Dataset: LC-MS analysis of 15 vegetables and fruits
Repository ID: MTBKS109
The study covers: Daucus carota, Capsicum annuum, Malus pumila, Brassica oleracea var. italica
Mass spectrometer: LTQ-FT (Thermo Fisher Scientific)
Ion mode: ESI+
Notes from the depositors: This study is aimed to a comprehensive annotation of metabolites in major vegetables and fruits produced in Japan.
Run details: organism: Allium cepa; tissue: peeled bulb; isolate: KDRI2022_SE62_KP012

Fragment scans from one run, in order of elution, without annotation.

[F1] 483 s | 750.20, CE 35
strong (>30%): 682.31 740.60 309.36 725.88 693.80 471.88
medium (5-30%): 731.30 696.86 393.00

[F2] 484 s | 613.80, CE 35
strong (>30%): 596.25 415.07 597.45 595.44 567.69 442.71 542.03

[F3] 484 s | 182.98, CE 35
strong (>30%): 141.89

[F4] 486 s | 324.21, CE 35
strong (>30%): 268.13

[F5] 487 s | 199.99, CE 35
strong (>30%): 158.90
medium (5-30%): 181.93
weak (<5%): 172.02

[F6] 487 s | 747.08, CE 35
strong (>30%): 737.95 556.30 634.08 747.42 618.67 738.58 493.70
medium (5-30%): 235.25

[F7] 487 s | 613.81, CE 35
strong (>30%): 409.43 584.08 578.94 397.26 565.98 595.04 356.27 586.84
medium (5-30%): 566.84 379.98

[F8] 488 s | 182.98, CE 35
strong (>30%): 141.78

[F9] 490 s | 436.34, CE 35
strong (>30%): 391.07
medium (5-30%): 390.40

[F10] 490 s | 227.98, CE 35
strong (>30%): 186.86
medium (5-30%): 210.09 182.00 186.24 200.23

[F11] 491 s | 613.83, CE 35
strong (>30%): 466.37 575.96 455.19 578.77 552.93 356.21 550.78 595.76
medium (5-30%): 353.32 484.27

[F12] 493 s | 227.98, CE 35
strong (>30%): 186.93
medium (5-30%): 181.95 210.04 186.22
